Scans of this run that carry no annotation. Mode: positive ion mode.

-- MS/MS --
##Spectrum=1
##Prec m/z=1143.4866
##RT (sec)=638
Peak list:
    m=1143.4883 i=100
    m=1141.4623 i=5
    m=1084.4717 i=6
    m=1083.4935 i=7
    m=1083.4484 i=5
    m=728.3989 i=3
    m=643.3354 i=3
    m=641.3128 i=4
    m=581.3138 i=5
    m=524.2855 i=3
    m=517.3118 i=3
    m=413.2740 i=3
    m=335.2182 i=3
    m=276.1488 i=2

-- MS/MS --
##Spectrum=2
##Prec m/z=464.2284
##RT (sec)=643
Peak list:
    m=461.2853 i=6
    m=461.2508 i=6
    m=405.2273 i=7
    m=233.1530 i=5
    m=225.1068 i=5
    m=195.1029 i=7
    m=176.9681 i=6
    m=167.0693 i=22
    m=163.0786 i=7
    m=150.0611 i=7
    m=149.0601 i=100
    m=135.0457 i=6
    m=106.0389 i=6
    m=105.0326 i=15

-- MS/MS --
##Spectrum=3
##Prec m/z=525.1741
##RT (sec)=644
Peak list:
    m=525.1719 i=100
    m=523.3276 i=4
    m=466.2782 i=4
    m=465.2800 i=16
    m=406.2627 i=6
    m=405.2556 i=7
    m=346.2427 i=4
    m=345.2415 i=4
    m=151.1117 i=3
    m=131.0871 i=2
    m=125.0941 i=4
    m=121.0976 i=2
    m=119.0867 i=3
    m=97.0708 i=3

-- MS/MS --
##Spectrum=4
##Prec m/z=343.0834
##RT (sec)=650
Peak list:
    m=287.0202 i=16
    m=285.0247 i=52
    m=269.0069 i=12
    m=268.0207 i=8
    m=267.0114 i=30
    m=265.0015 i=55
    m=232.9983 i=13
    m=216.9758 i=8
    m=214.9848 i=12
    m=180.9813 i=8
    m=150.0637 i=9
    m=149.0594 i=71
    m=106.0386 i=7
    m=105.0339 i=100

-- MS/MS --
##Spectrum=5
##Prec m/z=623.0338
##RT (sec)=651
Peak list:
    m=623.0303 i=100
    m=558.0182 i=32
    m=541.0096 i=12
    m=540.0052 i=100
    m=478.9901 i=6
    m=477.9908 i=40
    m=475.9953 i=22
    m=455.9899 i=25
    m=415.9717 i=15
    m=413.9799 i=11
    m=393.9718 i=19
    m=337.1039 i=16
    m=331.9554 i=10
    m=287.9482 i=6

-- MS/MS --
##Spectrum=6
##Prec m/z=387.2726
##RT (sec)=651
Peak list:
    m=387.2692 i=100
    m=385.1439 i=15
    m=319.1937 i=7
    m=299.0579 i=10
    m=268.1214 i=8
    m=242.1128 i=7
    m=228.1781 i=7
    m=174.1017 i=7
    m=149.0927 i=12
    m=149.0685 i=9
    m=139.1125 i=7
    m=123.1152 i=11
    m=110.0694 i=9
    m=105.0322 i=15

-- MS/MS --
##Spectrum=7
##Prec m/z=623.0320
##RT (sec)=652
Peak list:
    m=623.0321 i=100
    m=558.0146 i=25
    m=541.0039 i=17
    m=540.0059 i=81
    m=477.9898 i=28
    m=475.9899 i=15
    m=455.9850 i=16
    m=415.9736 i=11
    m=413.9752 i=9
    m=393.9698 i=17
    m=351.9616 i=8
    m=337.1066 i=11
    m=331.9534 i=7
    m=289.9446 i=6

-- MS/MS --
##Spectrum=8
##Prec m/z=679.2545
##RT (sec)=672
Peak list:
    m=366.1393 i=20
    m=365.1358 i=100
    m=338.1076 i=8
    m=337.1044 i=50

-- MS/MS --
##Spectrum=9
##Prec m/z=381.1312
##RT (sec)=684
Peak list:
    m=381.1314 i=100
    m=379.2425 i=4
    m=379.1524 i=18
    m=337.2288 i=4
    m=336.2209 i=2
    m=322.2423 i=2
    m=291.1688 i=5
    m=234.1147 i=2
    m=232.1295 i=2
    m=206.1219 i=3
    m=189.1297 i=2
    m=182.1137 i=2
    m=156.0658 i=3
    m=126.0943 i=2

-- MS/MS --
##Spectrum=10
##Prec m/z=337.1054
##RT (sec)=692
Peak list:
    m=337.1044 i=100
    m=335.2649 i=7
    m=335.2172 i=6
    m=289.1587 i=6
    m=277.1787 i=6
    m=253.2215 i=12
    m=235.2005 i=6
    m=176.1537 i=6
    m=175.1160 i=7
    m=171.1113 i=7
    m=165.1265 i=7
    m=152.1019 i=7
    m=124.0986 i=6
    m=107.0891 i=8

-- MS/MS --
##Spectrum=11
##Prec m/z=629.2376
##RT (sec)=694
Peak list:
    m=629.2359 i=100
    m=508.2056 i=3
    m=507.1995 i=13
    m=410.1293 i=5
    m=409.1251 i=28
    m=262.1129 i=4
    m=261.1090 i=30
    m=189.0159 i=1
    m=163.0755 i=2

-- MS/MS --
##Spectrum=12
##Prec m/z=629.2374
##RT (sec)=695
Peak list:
    m=629.2346 i=100
    m=508.2048 i=4
    m=507.1990 i=15
    m=410.1287 i=7
    m=409.1252 i=32
    m=287.0872 i=4
    m=262.1128 i=6
    m=261.1093 i=43
    m=163.0743 i=3

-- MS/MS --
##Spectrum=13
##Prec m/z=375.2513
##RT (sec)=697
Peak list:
    m=375.2481 i=100
    m=249.1107 i=2
    m=150.0596 i=5
    m=149.0601 i=48
    m=127.0396 i=2
    m=105.0352 i=4

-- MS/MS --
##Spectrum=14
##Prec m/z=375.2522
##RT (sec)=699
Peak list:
    m=375.2500 i=87
    m=249.1132 i=5
    m=150.0600 i=10
    m=149.0594 i=100
    m=135.1181 i=7
    m=123.0803 i=5
    m=122.1084 i=6
    m=109.1036 i=8
    m=106.0384 i=9
    m=105.0340 i=21
    m=102.0557 i=5
    m=95.0768 i=5

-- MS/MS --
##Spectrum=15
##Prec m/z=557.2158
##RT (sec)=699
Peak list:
    m=557.2151 i=100
    m=555.3388 i=46
    m=554.3417 i=23
    m=521.3302 i=28
    m=436.1855 i=33
    m=435.1780 i=49
    m=246.1445 i=32
    m=228.1384 i=26
    m=227.1271 i=27
    m=225.0432 i=31
    m=223.0600 i=26
    m=150.1302 i=26
    m=133.0890 i=35
    m=95.0870 i=26

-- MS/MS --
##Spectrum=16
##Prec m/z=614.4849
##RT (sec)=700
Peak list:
    m=612.4818 i=24
    m=612.4052 i=25
    m=611.3979 i=33
    m=338.1075 i=34
    m=337.1021 i=50
    m=327.2270 i=23
    m=319.2260 i=30
    m=269.1497 i=22
    m=231.2005 i=46
    m=223.1351 i=29
    m=189.1592 i=37
    m=173.1562 i=100
    m=133.0832 i=25
    m=108.0847 i=23

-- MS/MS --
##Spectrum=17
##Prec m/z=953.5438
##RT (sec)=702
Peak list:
    m=953.5458 i=100
    m=951.5331 i=22
    m=950.5273 i=4
    m=895.5087 i=3
    m=894.5399 i=9
    m=893.5315 i=14
    m=892.5052 i=2
    m=891.5133 i=6
    m=834.5010 i=2
    m=833.5065 i=4
    m=554.0109 i=3
    m=177.1090 i=2
    m=169.1944 i=2
    m=133.0865 i=8

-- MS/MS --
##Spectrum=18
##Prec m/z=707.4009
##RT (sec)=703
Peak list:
    m=707.4004 i=100
    m=705.4675 i=4
    m=705.4274 i=5
    m=649.3906 i=7
    m=648.3733 i=6
    m=647.3766 i=17
    m=588.3596 i=4
    m=587.3531 i=14
    m=527.3386 i=6
    m=366.1374 i=16
    m=365.1363 i=78
    m=337.1032 i=5

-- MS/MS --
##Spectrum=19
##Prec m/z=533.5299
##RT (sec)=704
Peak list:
    m=533.5261 i=32
    m=531.3851 i=100
    m=530.3669 i=6
    m=475.3029 i=21
    m=417.2966 i=6
    m=416.2837 i=7
    m=415.2766 i=7
    m=405.3977 i=7
    m=361.2297 i=5
    m=257.1404 i=9
    m=221.1324 i=5
    m=173.1321 i=6
    m=161.1381 i=6
    m=123.1195 i=6

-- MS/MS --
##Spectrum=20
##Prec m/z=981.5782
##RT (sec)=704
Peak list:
    m=981.5751 i=100
    m=979.5588 i=37
    m=978.5460 i=6
    m=977.5529 i=7
    m=922.5562 i=10
    m=921.5540 i=16
    m=920.5468 i=4
    m=919.5449 i=10
    m=862.5350 i=3
    m=861.5325 i=6
    m=859.5045 i=2
    m=802.5185 i=2
    m=175.1506 i=3
    m=157.0984 i=2

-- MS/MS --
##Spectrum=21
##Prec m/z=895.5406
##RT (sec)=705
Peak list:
    m=895.5375 i=100
    m=893.5204 i=34
    m=892.5082 i=4
    m=891.5088 i=5
    m=837.5217 i=4
    m=836.5203 i=7
    m=835.5134 i=16
    m=834.5106 i=3
    m=833.5010 i=6
    m=775.4991 i=6
    m=774.4874 i=2
    m=715.4888 i=2
    m=655.4433 i=3
    m=653.4418 i=2

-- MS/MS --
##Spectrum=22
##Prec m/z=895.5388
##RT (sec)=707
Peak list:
    m=895.5377 i=100
    m=893.5211 i=33
    m=892.5168 i=5
    m=837.5228 i=3
    m=836.5162 i=8
    m=835.5174 i=16
    m=834.5015 i=3
    m=833.5043 i=11
    m=776.5035 i=4
    m=775.4935 i=8
    m=773.4821 i=4
    m=715.4663 i=4
    m=713.4443 i=3
    m=655.4557 i=3

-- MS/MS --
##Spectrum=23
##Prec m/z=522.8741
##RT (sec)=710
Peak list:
    m=521.3455 i=100
    m=520.3339 i=23
    m=505.3340 i=24
    m=464.3367 i=21
    m=463.3350 i=73
    m=462.3286 i=22
    m=461.3266 i=43
    m=447.2865 i=27
    m=403.3187 i=23
    m=403.2838 i=22
    m=401.3071 i=22
    m=389.2470 i=48
    m=313.1982 i=31
    m=117.0909 i=25

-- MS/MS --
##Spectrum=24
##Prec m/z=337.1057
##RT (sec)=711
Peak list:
    m=337.1025 i=100
    m=335.2469 i=6
    m=335.2198 i=8
    m=335.1848 i=9
    m=335.1496 i=6
    m=320.2153 i=6
    m=279.1420 i=6
    m=267.1229 i=6
    m=241.1398 i=6
    m=235.1610 i=8
    m=229.0030 i=8
    m=161.1026 i=6
    m=126.1061 i=6
    m=101.0647 i=9

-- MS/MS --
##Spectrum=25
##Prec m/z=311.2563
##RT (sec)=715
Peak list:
    m=311.2532 i=100
    m=309.1339 i=12
    m=268.3049 i=9
    m=267.1511 i=7
    m=266.1362 i=12
    m=256.2603 i=8
    m=236.1288 i=8
    m=168.1169 i=7
    m=164.1210 i=7
    m=161.0949 i=16
    m=135.0436 i=12
    m=121.1025 i=7
    m=119.1151 i=7
    m=97.1058 i=11

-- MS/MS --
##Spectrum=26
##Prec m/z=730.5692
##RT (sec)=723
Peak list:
    m=730.5602 i=30
    m=728.4856 i=41
    m=727.4763 i=24
    m=419.3028 i=17
    m=418.2922 i=67
    m=413.3387 i=25
    m=337.1053 i=100
    m=231.1923 i=41
    m=227.1351 i=19
    m=177.1655 i=24
    m=175.1490 i=17
    m=173.1525 i=90
    m=117.0900 i=31
    m=115.1112 i=33

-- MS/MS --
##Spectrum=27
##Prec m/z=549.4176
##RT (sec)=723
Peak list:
    m=547.3561 i=100
    m=505.3306 i=85
    m=491.3328 i=29
    m=487.3298 i=20
    m=447.2917 i=80
    m=390.2535 i=24
    m=389.2491 i=91
    m=331.2049 i=30
    m=313.1983 i=33
    m=233.1742 i=38
    m=175.1318 i=44
    m=157.1221 i=23
    m=117.0905 i=68
    m=108.0874 i=26

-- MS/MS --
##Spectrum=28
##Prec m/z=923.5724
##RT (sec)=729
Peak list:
    m=923.5693 i=100
    m=921.5518 i=33
    m=920.6036 i=4
    m=920.5295 i=3
    m=919.5819 i=4
    m=865.5438 i=3
    m=864.5461 i=10
    m=863.5391 i=20
    m=862.5292 i=5
    m=861.5328 i=6
    m=804.5272 i=3
    m=803.5290 i=7
    m=741.4776 i=3
    m=355.0707 i=4

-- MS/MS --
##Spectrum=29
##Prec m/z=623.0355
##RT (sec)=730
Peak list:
    m=623.0341 i=100
    m=621.3962 i=14
    m=621.3580 i=17
    m=620.4390 i=25
    m=619.4386 i=19
    m=558.0192 i=36
    m=540.0059 i=84
    m=477.9876 i=37
    m=475.9933 i=24
    m=455.9871 i=17
    m=413.9759 i=15
    m=393.9688 i=21
    m=351.9653 i=12
    m=337.1026 i=13

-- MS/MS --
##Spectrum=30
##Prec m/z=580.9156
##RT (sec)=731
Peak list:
    m=579.3737 i=64
    m=563.3825 i=57
    m=545.3655 i=33
    m=521.3904 i=42
    m=505.3351 i=45
    m=447.2902 i=100
    m=409.2824 i=42
    m=389.2519 i=69
    m=325.2119 i=43
    m=313.2039 i=37
    m=291.2162 i=31
    m=233.1744 i=74
    m=175.1330 i=76
    m=117.0892 i=62

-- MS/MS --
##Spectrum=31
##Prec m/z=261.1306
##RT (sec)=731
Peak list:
    m=261.1304 i=100
    m=245.2029 i=6
    m=244.1272 i=10
    m=234.2298 i=7
    m=232.0838 i=7
    m=204.0569 i=5
    m=201.1467 i=6
    m=186.0509 i=7
    m=177.1486 i=5
    m=152.1284 i=9
    m=136.1026 i=6
    m=136.0872 i=7

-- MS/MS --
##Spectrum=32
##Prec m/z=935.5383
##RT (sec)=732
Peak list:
    m=935.5341 i=100
    m=933.5863 i=4
    m=933.5440 i=4
    m=932.6674 i=3
    m=932.5830 i=2
    m=877.5422 i=5
    m=876.5400 i=4
    m=875.5134 i=12
    m=817.5561 i=2
    m=815.4855 i=4
    m=495.4113 i=3
    m=493.4002 i=2
    m=201.0851 i=2
    m=195.0622 i=2

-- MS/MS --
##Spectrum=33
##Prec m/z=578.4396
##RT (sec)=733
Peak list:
    m=576.4089 i=34
    m=575.4068 i=30
    m=563.3774 i=30
    m=521.3911 i=35
    m=505.3374 i=60
    m=448.2945 i=23
    m=447.2920 i=74
    m=390.2564 i=21
    m=389.2491 i=66
    m=233.1754 i=61
    m=175.1331 i=100
    m=157.1192 i=28
    m=137.1053 i=21
    m=117.0898 i=92

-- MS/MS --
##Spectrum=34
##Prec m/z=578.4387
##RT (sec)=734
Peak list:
    m=576.3989 i=20
    m=563.3760 i=47
    m=521.3935 i=27
    m=505.3416 i=80
    m=447.2920 i=100
    m=389.2524 i=72
    m=371.2448 i=25
    m=331.2094 i=35
    m=313.1971 i=44
    m=291.2147 i=24
    m=233.1756 i=67
    m=175.1330 i=94
    m=157.1234 i=22
    m=117.0909 i=76

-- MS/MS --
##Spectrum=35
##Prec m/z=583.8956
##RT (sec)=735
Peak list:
    m=583.8956 i=100
    m=581.3733 i=5
    m=563.3788 i=7
    m=521.3893 i=4
    m=505.3314 i=11
    m=448.2968 i=4
    m=447.2880 i=14
    m=390.2558 i=5
    m=389.2487 i=11
    m=331.2101 i=7
    m=313.1955 i=5
    m=233.1706 i=5
    m=175.1299 i=5
    m=117.0915 i=9

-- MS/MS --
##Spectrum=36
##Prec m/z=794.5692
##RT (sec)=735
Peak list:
    m=794.5662 i=100
    m=792.5753 i=3
    m=792.4927 i=5
    m=791.5798 i=2
    m=791.4967 i=7
    m=790.5092 i=3
    m=735.5195 i=4
    m=735.4749 i=2
    m=730.4621 i=2
    m=675.4731 i=3
    m=671.4559 i=2
    m=376.1608 i=2
    m=365.1454 i=2
    m=115.1160 i=2

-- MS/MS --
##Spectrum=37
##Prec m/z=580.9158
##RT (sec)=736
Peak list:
    m=579.3925 i=25
    m=563.3729 i=31
    m=505.3320 i=90
    m=448.2934 i=24
    m=447.2924 i=100
    m=389.2478 i=91
    m=371.2428 i=32
    m=331.2060 i=31
    m=313.1955 i=29
    m=233.1733 i=60
    m=175.1330 i=73
    m=157.1191 i=30
    m=117.0918 i=69
    m=115.0748 i=31

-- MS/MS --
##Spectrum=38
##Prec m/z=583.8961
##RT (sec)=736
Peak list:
    m=583.8935 i=100
    m=582.3600 i=4
    m=581.3636 i=4
    m=563.3740 i=6
    m=505.3358 i=9
    m=448.2964 i=4
    m=447.2914 i=18
    m=389.2519 i=15
    m=371.2394 i=5
    m=331.2073 i=8
    m=313.2001 i=5
    m=233.1735 i=4
    m=175.1335 i=6
    m=117.0928 i=10

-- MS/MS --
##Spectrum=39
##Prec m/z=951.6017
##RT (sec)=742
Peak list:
    m=951.5985 i=100
    m=949.5782 i=32
    m=948.5884 i=6
    m=892.5851 i=7
    m=891.5778 i=10
    m=891.5081 i=3
    m=890.5624 i=8
    m=889.5656 i=11
    m=831.5788 i=4
    m=830.5519 i=3
    m=771.5418 i=2
    m=267.1186 i=3
    m=251.0947 i=2
    m=227.1355 i=2

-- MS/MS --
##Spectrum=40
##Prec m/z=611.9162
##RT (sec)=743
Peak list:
    m=610.4048 i=84
    m=609.3968 i=100
    m=550.3766 i=33
    m=463.2421 i=31
    m=421.2439 i=29
    m=377.2082 i=37
    m=333.1852 i=32
    m=317.1714 i=28
    m=221.1363 i=39
    m=188.1067 i=53
    m=177.1135 i=95
    m=144.0762 i=46
    m=133.0861 i=52
    m=117.0913 i=30

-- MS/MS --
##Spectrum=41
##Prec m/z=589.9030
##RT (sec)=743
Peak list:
    m=587.4059 i=16
    m=531.3647 i=23
    m=421.2426 i=22
    m=377.2142 i=41
    m=333.1862 i=31
    m=289.1602 i=16
    m=285.2740 i=15
    m=283.1744 i=25
    m=221.1355 i=37
    m=197.2241 i=20
    m=188.1029 i=25
    m=177.1117 i=56
    m=166.0902 i=18
    m=133.0867 i=100

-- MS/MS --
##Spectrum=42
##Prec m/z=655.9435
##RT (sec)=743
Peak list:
    m=653.4185 i=21
    m=377.2148 i=40
    m=337.1037 i=21
    m=333.1920 i=60
    m=329.2987 i=23
    m=285.2784 i=20
    m=283.1728 i=38
    m=221.1384 i=64
    m=188.1050 i=34
    m=177.1127 i=100
    m=166.0893 i=26
    m=155.0991 i=20
    m=144.0765 i=24
    m=133.0855 i=96

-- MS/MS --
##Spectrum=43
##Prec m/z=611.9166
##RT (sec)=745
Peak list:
    m=609.4037 i=30
    m=447.2914 i=21
    m=389.2491 i=21
    m=377.2113 i=45
    m=333.1884 i=36
    m=283.1728 i=25
    m=221.1377 i=22
    m=210.1176 i=19
    m=188.1028 i=22
    m=177.1131 i=78
    m=166.0919 i=20
    m=144.0751 i=23
    m=133.0866 i=100
    m=117.0920 i=27

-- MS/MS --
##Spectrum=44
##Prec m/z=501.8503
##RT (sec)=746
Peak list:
    m=500.2940 i=25
    m=499.3477 i=35
    m=499.3004 i=50
    m=481.2589 i=21
    m=413.2839 i=29
    m=378.2139 i=31
    m=377.2138 i=64
    m=333.1914 i=39
    m=289.1632 i=25
    m=221.1388 i=17
    m=195.1222 i=19
    m=188.1075 i=18
    m=177.1128 i=100
    m=133.0850 i=83

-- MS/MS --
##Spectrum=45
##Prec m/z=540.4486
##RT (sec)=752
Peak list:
    m=538.8535 i=5
    m=523.4194 i=10
    m=327.2046 i=6
    m=300.3073 i=9
    m=299.3055 i=13
    m=284.2878 i=6
    m=283.2820 i=31
    m=282.2792 i=100
    m=281.2953 i=17
    m=264.1215 i=24
    m=254.1436 i=7
    m=236.1247 i=12
    m=177.1135 i=14
    m=133.0850 i=23

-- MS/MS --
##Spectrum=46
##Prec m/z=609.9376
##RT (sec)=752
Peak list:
    m=563.3802 i=40
    m=505.3324 i=57
    m=448.2932 i=22
    m=447.2950 i=81
    m=389.2522 i=100
    m=371.2353 i=21
    m=331.2091 i=36
    m=313.1989 i=29
    m=283.2632 i=97
    m=233.1762 i=54
    m=186.1235 i=41
    m=175.1327 i=63
    m=157.1238 i=20
    m=117.0912 i=52

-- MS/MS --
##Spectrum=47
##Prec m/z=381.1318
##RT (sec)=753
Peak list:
    m=381.1317 i=100
    m=351.2240 i=3
    m=336.2288 i=11
    m=320.2353 i=3
    m=291.1694 i=11
    m=279.1688 i=3
    m=236.1431 i=5
    m=234.1086 i=3
    m=225.1650 i=3
    m=194.0856 i=3
    m=163.0737 i=2
    m=157.1343 i=4
    m=123.0777 i=3
    m=103.1244 i=2

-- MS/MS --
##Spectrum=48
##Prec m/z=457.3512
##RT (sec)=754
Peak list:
    m=457.3493 i=100
    m=455.3399 i=1
    m=455.2909 i=1
    m=260.2437 i=1
    m=259.2423 i=1
    m=189.1661 i=1
    m=179.0688 i=1
    m=177.1663 i=2
    m=135.1158 i=1
    m=125.0989 i=1

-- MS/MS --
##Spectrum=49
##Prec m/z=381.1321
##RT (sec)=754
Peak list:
    m=381.1300 i=100
    m=337.2317 i=5
    m=336.2312 i=12
    m=322.2138 i=3
    m=291.1659 i=17
    m=235.1170 i=3
    m=234.1093 i=3
    m=209.1500 i=3
    m=209.0878 i=5
    m=178.0880 i=5
    m=123.0414 i=3
    m=112.0769 i=6
    m=107.0522 i=4
    m=97.0782 i=4

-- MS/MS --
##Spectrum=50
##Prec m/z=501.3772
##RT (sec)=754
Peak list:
    m=501.3778 i=100
    m=399.2301 i=2
    m=313.2699 i=4
    m=284.2633 i=4
    m=283.2632 i=11
    m=241.1003 i=2
    m=231.1222 i=3
    m=224.0932 i=2
    m=223.0968 i=4
    m=213.1124 i=4
    m=163.0712 i=2
    m=149.1005 i=2
    m=139.0767 i=2
    m=111.0805 i=3

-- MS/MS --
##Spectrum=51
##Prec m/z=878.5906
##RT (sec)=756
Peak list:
    m=878.5875 i=100
    m=311.2842 i=2
    m=310.2820 i=6
    m=309.2779 i=7
    m=133.0856 i=1

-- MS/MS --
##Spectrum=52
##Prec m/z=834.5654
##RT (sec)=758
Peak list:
    m=834.5617 i=100
    m=832.5273 i=1
    m=777.5128 i=1
    m=311.2817 i=1
    m=310.2811 i=4
    m=309.2747 i=5
    m=283.2631 i=1

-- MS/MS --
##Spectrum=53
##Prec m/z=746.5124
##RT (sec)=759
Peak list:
    m=746.5115 i=100
    m=744.5131 i=1
    m=689.4647 i=1
    m=685.4760 i=1
    m=311.2836 i=3
    m=310.2858 i=3
    m=309.2783 i=3

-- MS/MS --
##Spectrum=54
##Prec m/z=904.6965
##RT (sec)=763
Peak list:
    m=904.6880 i=28
    m=903.1378 i=14
    m=902.6394 i=23
    m=902.1362 i=42
    m=901.6357 i=37
    m=847.5154 i=9
    m=846.5407 i=11
    m=845.5345 i=13
    m=560.3887 i=19
    m=231.1930 i=10
    m=174.1582 i=20
    m=173.1544 i=100
    m=117.0913 i=17
    m=115.1125 i=27

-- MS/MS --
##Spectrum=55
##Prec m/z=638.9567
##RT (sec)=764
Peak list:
    m=637.4304 i=69
    m=621.4138 i=31
    m=563.3738 i=36
    m=506.3384 i=28
    m=505.3356 i=70
    m=448.2956 i=22
    m=447.2887 i=81
    m=389.2521 i=65
    m=371.2351 i=28
    m=313.1985 i=24
    m=233.1732 i=66
    m=175.1338 i=100
    m=157.1199 i=27
    m=117.0915 i=47

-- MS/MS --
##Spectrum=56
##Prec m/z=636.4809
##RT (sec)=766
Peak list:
    m=563.3792 i=29
    m=505.3345 i=49
    m=447.2920 i=100
    m=423.2818 i=27
    m=389.2513 i=67
    m=371.2401 i=26
    m=331.2099 i=33
    m=313.2004 i=30
    m=291.2160 i=27
    m=233.1752 i=66
    m=186.1238 i=31
    m=175.1319 i=87
    m=157.1225 i=30
    m=117.0912 i=40

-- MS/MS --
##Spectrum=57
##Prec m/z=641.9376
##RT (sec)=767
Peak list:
    m=641.9362 i=100
    m=622.4309 i=5
    m=621.4211 i=7
    m=563.3754 i=9
    m=505.3345 i=14
    m=447.2944 i=19
    m=389.2525 i=14
    m=331.2081 i=4
    m=313.1995 i=6
    m=291.2174 i=5
    m=233.1738 i=8
    m=186.1258 i=5
    m=175.1322 i=8
    m=117.0893 i=11

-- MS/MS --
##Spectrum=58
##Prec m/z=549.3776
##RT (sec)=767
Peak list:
    m=549.3741 i=100
    m=547.3906 i=8
    m=547.2038 i=4
    m=546.4893 i=5
    m=546.3548 i=6
    m=491.3800 i=7
    m=341.1277 i=5
    m=298.3445 i=4
    m=264.2455 i=4
    m=212.2151 i=4
    m=211.0927 i=5
    m=177.1137 i=6
    m=176.0699 i=4
    m=101.0645 i=6

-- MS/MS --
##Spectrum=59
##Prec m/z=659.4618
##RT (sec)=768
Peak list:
    m=659.4611 i=100
    m=657.4467 i=25
    m=600.4357 i=19
    m=599.4408 i=58
    m=495.2680 i=9
    m=465.3318 i=18
    m=443.3197 i=10
    m=381.2778 i=11
    m=353.2040 i=17
    m=284.2643 i=8
    m=283.2636 i=27
    m=269.1516 i=8
    m=227.1273 i=8
    m=223.1414 i=12

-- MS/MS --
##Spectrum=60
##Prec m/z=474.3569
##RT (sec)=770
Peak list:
    m=474.3576 i=100
    m=472.3720 i=12
    m=471.3637 i=20
    m=363.2342 i=10
    m=362.2283 i=16
    m=301.2144 i=4
    m=289.1519 i=4
    m=250.1095 i=6
    m=248.0921 i=4
    m=197.1313 i=4
    m=195.1002 i=5
    m=169.0862 i=4
    m=153.0541 i=4
    m=121.0964 i=5

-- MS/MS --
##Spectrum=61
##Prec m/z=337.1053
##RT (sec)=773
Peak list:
    m=337.1021 i=100
    m=335.2203 i=8
    m=335.1782 i=7
    m=293.1947 i=7
    m=267.1993 i=7
    m=266.1891 i=28
    m=266.1364 i=6
    m=224.1266 i=18
    m=209.0766 i=6
    m=191.1853 i=9
    m=179.0989 i=9
    m=168.1033 i=6
    m=134.0975 i=17
    m=111.0825 i=6

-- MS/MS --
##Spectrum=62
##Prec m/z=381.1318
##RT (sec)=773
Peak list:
    m=381.1298 i=100
    m=378.2956 i=5
    m=337.2289 i=4
    m=336.2248 i=13
    m=308.2336 i=3
    m=291.1693 i=11
    m=279.1634 i=4
    m=263.1812 i=4
    m=237.0990 i=3
    m=234.1080 i=7
    m=178.0855 i=3
    m=159.1202 i=3
    m=129.0695 i=3
    m=126.0920 i=4

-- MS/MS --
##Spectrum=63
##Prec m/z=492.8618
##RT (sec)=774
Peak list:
    m=490.3552 i=100
    m=490.3152 i=51
    m=432.3508 i=61
    m=431.3469 i=62
    m=387.1828 i=45
    m=319.1937 i=50
    m=299.2323 i=45
    m=292.1666 i=45
    m=214.9865 i=77
    m=206.0938 i=47
    m=179.0674 i=50
    m=142.1290 i=51
    m=109.1066 i=55
    m=103.0534 i=45

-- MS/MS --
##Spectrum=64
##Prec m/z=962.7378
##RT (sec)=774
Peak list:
    m=962.7338 i=87
    m=960.6232 i=11
    m=959.6256 i=21
    m=945.7021 i=7
    m=843.5312 i=7
    m=289.2386 i=13
    m=232.1973 i=6
    m=231.1929 i=49
    m=175.1295 i=13
    m=173.1544 i=100
    m=157.1215 i=6
    m=117.0914 i=35
    m=115.1125 i=39
    m=115.0770 i=10

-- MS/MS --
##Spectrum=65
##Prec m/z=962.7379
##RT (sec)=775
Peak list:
    m=962.7355 i=29
    m=960.6171 i=10
    m=959.6226 i=6
    m=425.3121 i=5
    m=309.2754 i=5
    m=289.2368 i=10
    m=233.1755 i=12
    m=232.1969 i=8
    m=231.1954 i=17
    m=175.1348 i=5
    m=174.1555 i=14
    m=173.1534 i=100
    m=117.0932 i=11
    m=115.1119 i=20

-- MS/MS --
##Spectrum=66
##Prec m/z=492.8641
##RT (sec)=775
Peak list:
    m=491.2386 i=62
    m=490.3489 i=65
    m=434.3323 i=44
    m=431.3442 i=100
    m=365.1709 i=48
    m=310.2708 i=46
    m=279.1178 i=59
    m=271.1094 i=60
    m=239.1253 i=44
    m=237.1110 i=63
    m=191.1400 i=50
    m=151.1242 i=57
    m=117.0909 i=80
    m=99.0831 i=48

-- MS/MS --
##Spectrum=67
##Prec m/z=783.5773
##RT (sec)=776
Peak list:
    m=781.5369 i=40
    m=780.5315 i=41
    m=779.5222 i=62
    m=309.2787 i=21
    m=243.1772 i=19
    m=233.1769 i=46
    m=231.1960 i=56
    m=214.1553 i=20
    m=185.1331 i=21
    m=175.1329 i=41
    m=174.1573 i=26
    m=173.1527 i=100
    m=117.0918 i=20
    m=115.1111 i=43

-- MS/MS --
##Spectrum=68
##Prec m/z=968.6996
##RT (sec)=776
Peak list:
    m=968.6925 i=100
    m=966.6532 i=2
    m=966.5894 i=3
    m=965.6562 i=6
    m=965.5734 i=5
    m=657.7089 i=2
    m=355.0436 i=2
    m=323.2721 i=2
    m=309.2769 i=7
    m=275.0975 i=2
    m=209.0829 i=3
    m=197.0787 i=3
    m=195.0959 i=3
    m=178.1309 i=3

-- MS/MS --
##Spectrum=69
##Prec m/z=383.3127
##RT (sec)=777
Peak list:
    m=383.3137 i=100
    m=381.2862 i=35
    m=381.1301 i=89
    m=336.2294 i=37
    m=291.1682 i=33
    m=234.1070 i=19
    m=206.1155 i=8
    m=180.1023 i=8
    m=173.1284 i=8
    m=166.1684 i=8
    m=147.1195 i=9
    m=145.1003 i=9
    m=128.1065 i=7
    m=126.0872 i=14

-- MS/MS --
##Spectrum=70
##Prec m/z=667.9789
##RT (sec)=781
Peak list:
    m=666.4598 i=31
    m=665.4603 i=100
    m=621.4181 i=39
    m=563.3837 i=42
    m=506.3332 i=34
    m=505.3308 i=48
    m=447.2900 i=62
    m=389.2490 i=89
    m=313.1971 i=37
    m=291.2128 i=39
    m=233.1726 i=88
    m=186.1223 i=56
    m=175.1319 i=60
    m=117.0917 i=99

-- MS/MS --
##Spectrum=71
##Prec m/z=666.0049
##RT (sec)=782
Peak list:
    m=664.4501 i=30
    m=663.4637 i=40
    m=621.4216 i=39
    m=563.3705 i=58
    m=505.3376 i=75
    m=448.2959 i=47
    m=447.2922 i=60
    m=389.2480 i=74
    m=291.2128 i=38
    m=233.1745 i=79
    m=186.1236 i=41
    m=175.1336 i=70
    m=117.0914 i=100
    m=115.0756 i=36

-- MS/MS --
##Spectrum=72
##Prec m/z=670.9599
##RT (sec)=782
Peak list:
    m=670.9559 i=100
    m=621.4217 i=7
    m=564.3930 i=5
    m=563.3781 i=9
    m=505.3329 i=14
    m=448.2943 i=6
    m=447.2919 i=26
    m=390.2502 i=6
    m=389.2505 i=12
    m=371.2407 i=5
    m=291.2141 i=5
    m=186.1237 i=8
    m=175.1325 i=8
    m=117.0906 i=13

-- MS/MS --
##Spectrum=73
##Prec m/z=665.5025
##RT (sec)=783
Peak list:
    m=663.4548 i=40
    m=621.4196 i=38
    m=563.3779 i=42
    m=505.3367 i=63
    m=447.2896 i=58
    m=389.2526 i=62
    m=331.2095 i=28
    m=233.1738 i=52
    m=186.1228 i=28
    m=175.1352 i=100
    m=157.1238 i=44
    m=117.0920 i=87
    m=108.0863 i=40
    m=99.0825 i=26

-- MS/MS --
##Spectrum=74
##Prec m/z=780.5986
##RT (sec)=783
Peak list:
    m=778.5195 i=19
    m=777.5149 i=10
    m=347.2764 i=14
    m=309.2297 i=9
    m=283.2672 i=14
    m=249.2096 i=12
    m=233.1725 i=24
    m=232.2033 i=9
    m=231.1962 i=55
    m=175.1349 i=22
    m=174.1579 i=11
    m=173.1536 i=100
    m=117.0909 i=23
    m=115.1126 i=32

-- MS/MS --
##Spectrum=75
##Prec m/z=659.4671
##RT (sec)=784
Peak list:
    m=659.4584 i=100
    m=657.5088 i=5
    m=657.4554 i=13
    m=657.3591 i=5
    m=656.3860 i=4
    m=621.4124 i=7
    m=599.4313 i=8
    m=506.3391 i=4
    m=447.2915 i=6
    m=417.2973 i=4
    m=389.2468 i=6
    m=319.2181 i=6
    m=313.2718 i=5
    m=117.0931 i=8

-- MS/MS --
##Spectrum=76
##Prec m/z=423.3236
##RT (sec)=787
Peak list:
    m=423.3217 i=100
    m=406.3378 i=4
    m=379.2446 i=11
    m=378.2343 i=7
    m=365.1342 i=13
    m=341.1576 i=5
    m=296.0786 i=4
    m=294.0800 i=6
    m=265.1922 i=5
    m=140.0723 i=5
    m=129.1077 i=5
    m=125.0976 i=4
    m=123.1236 i=6
    m=102.1307 i=6

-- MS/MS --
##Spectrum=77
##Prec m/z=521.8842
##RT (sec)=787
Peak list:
    m=520.3591 i=34
    m=519.4052 i=68
    m=519.3516 i=75
    m=429.2981 i=40
    m=371.2440 i=48
    m=337.1024 i=68
    m=266.1767 i=31
    m=265.1340 i=32
    m=249.1124 i=53
    m=231.1984 i=31
    m=175.1322 i=41
    m=173.1549 i=100
    m=117.0893 i=49
    m=115.0717 i=33

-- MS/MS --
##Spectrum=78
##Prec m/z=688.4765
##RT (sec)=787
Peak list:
    m=688.4756 i=100
    m=686.4338 i=16
    m=685.4883 i=7
    m=685.4283 i=22
    m=631.4200 i=8
    m=629.4600 i=7
    m=628.4490 i=25
    m=576.3541 i=13
    m=432.4260 i=5
    m=431.4267 i=5
    m=309.2815 i=5
    m=308.1519 i=11
    m=253.1075 i=6
    m=109.1010 i=4

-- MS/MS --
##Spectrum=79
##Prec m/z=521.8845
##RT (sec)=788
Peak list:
    m=519.4622 i=32
    m=519.3635 i=67
    m=519.3154 i=52
    m=487.3175 i=50
    m=461.3512 i=48
    m=429.2810 i=32
    m=389.2503 i=28
    m=345.2385 i=35
    m=311.2991 i=32
    m=233.1787 i=35
    m=192.1801 i=33
    m=173.1509 i=80
    m=117.0929 i=88
    m=115.1129 i=100

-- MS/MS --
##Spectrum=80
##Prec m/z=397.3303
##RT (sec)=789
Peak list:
    m=397.3296 i=100
    m=355.2103 i=3
    m=353.2844 i=3
    m=337.0986 i=14
    m=336.2289 i=4
    m=324.1987 i=4
    m=318.2173 i=3
    m=291.1709 i=6
    m=239.1612 i=3
    m=237.1216 i=5
    m=234.1140 i=6
    m=208.0959 i=3
    m=166.0888 i=3
    m=133.1021 i=3

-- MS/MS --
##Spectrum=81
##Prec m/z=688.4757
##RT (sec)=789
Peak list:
    m=688.4746 i=100
    m=686.4559 i=29
    m=685.4393 i=22
    m=632.4547 i=8
    m=631.4091 i=12
    m=629.4645 i=9
    m=628.4659 i=13
    m=628.4346 i=12
    m=431.4185 i=8
    m=365.1418 i=10
    m=309.2784 i=10
    m=308.1430 i=10
    m=251.0910 i=9
    m=123.1190 i=9

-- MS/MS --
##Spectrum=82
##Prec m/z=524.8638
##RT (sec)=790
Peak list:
    m=524.8610 i=100
    m=523.3585 i=5
    m=522.3860 i=4
    m=505.3292 i=4
    m=503.3528 i=2
    m=487.3263 i=2
    m=487.3019 i=2
    m=479.3043 i=2
    m=470.4595 i=2
    m=429.2889 i=2
    m=377.1699 i=2
    m=319.2551 i=2
    m=231.1909 i=4
    m=173.1527 i=9

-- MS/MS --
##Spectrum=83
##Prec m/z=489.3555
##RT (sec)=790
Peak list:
    m=489.3510 i=23
    m=487.4087 i=12
    m=487.3550 i=13
    m=487.3099 i=8
    m=486.3715 i=6
    m=350.2424 i=7
    m=282.2789 i=5
    m=234.1162 i=16
    m=233.1146 i=100
    m=211.0955 i=5
    m=184.1503 i=5
    m=137.0943 i=7
    m=135.1261 i=6
    m=133.0822 i=8

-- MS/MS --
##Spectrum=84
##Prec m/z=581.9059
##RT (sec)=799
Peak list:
    m=569.3123 i=13
    m=421.2399 i=15
    m=377.2146 i=33
    m=333.1882 i=21
    m=327.2039 i=12
    m=283.1757 i=21
    m=221.1367 i=28
    m=210.1154 i=12
    m=188.1041 i=18
    m=177.1129 i=89
    m=175.0946 i=14
    m=166.0897 i=16
    m=144.0763 i=23
    m=133.0866 i=100

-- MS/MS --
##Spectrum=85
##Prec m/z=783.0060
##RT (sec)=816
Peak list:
    m=783.0001 i=100
    m=781.5016 i=5
    m=781.0237 i=7
    m=780.5228 i=14
    m=780.0180 i=8
    m=419.2279 i=3
    m=377.2096 i=5
    m=300.2279 i=3
    m=210.1166 i=4
    m=188.1029 i=8
    m=177.1109 i=9
    m=166.0899 i=8
    m=144.0766 i=9
    m=133.0856 i=13

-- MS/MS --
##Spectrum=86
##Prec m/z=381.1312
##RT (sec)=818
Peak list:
    m=381.1308 i=100
    m=336.2245 i=12
    m=295.1591 i=5
    m=291.1652 i=4
    m=279.1689 i=4
    m=249.1037 i=3
    m=234.1097 i=3
    m=225.1593 i=3
    m=194.0881 i=4
    m=191.0670 i=3
    m=182.9913 i=3
    m=167.0893 i=4
    m=137.1393 i=3
    m=121.0640 i=3

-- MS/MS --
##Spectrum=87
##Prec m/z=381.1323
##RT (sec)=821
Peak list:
    m=381.1275 i=100
    m=378.3253 i=4
    m=365.2255 i=4
    m=336.2318 i=5
    m=313.1585 i=4
    m=291.1842 i=4
    m=291.1613 i=4
    m=267.1574 i=4
    m=255.2019 i=4
    m=191.0679 i=5
    m=190.0875 i=4
    m=167.1135 i=4
    m=148.1237 i=6
    m=142.0957 i=5

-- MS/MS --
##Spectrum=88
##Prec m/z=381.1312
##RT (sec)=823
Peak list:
    m=381.1312 i=100
    m=339.2134 i=4
    m=336.2336 i=8
    m=292.1939 i=4
    m=291.1677 i=13
    m=291.1151 i=7
    m=279.1784 i=5
    m=237.1267 i=4
    m=237.1118 i=3
    m=195.0657 i=4
    m=179.1036 i=4
    m=165.0978 i=5
    m=137.0886 i=4
    m=109.1011 i=4

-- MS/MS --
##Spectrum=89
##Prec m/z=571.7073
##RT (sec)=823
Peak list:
    m=569.4368 i=39
    m=569.3146 i=47
    m=525.2776 i=26
    m=421.2349 i=57
    m=377.2138 i=44
    m=333.1897 i=62
    m=317.1674 i=95
    m=283.1707 i=30
    m=221.1378 i=40
    m=210.1132 i=25
    m=177.1115 i=100
    m=166.0880 i=29
    m=144.0774 i=43
    m=133.0856 i=70

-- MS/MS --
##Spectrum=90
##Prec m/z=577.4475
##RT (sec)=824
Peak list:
    m=575.4350 i=21
    m=574.4164 i=26
    m=574.0212 i=16
    m=563.3937 i=12
    m=318.1743 i=11
    m=317.1764 i=13
    m=289.2398 i=20
    m=233.1775 i=33
    m=231.1933 i=35
    m=174.1570 i=19
    m=173.1542 i=100
    m=117.0918 i=42
    m=115.1124 i=25
    m=101.0999 i=15

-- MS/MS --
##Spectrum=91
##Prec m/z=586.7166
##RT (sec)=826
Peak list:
    m=583.9044 i=94
    m=583.4005 i=100
    m=421.2408 i=49
    m=377.2078 i=30
    m=375.1971 i=27
    m=333.1937 i=40
    m=283.1744 i=26
    m=254.1399 i=22
    m=221.1388 i=34
    m=210.1166 i=40
    m=188.1007 i=52
    m=177.1119 i=79
    m=166.0930 i=28
    m=133.0872 i=46

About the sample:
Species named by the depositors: Colostethus panamansis
Mass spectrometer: maXis
Medium: R2A broth
Setting: ventral skin
Extract: ethyl acetate
Study: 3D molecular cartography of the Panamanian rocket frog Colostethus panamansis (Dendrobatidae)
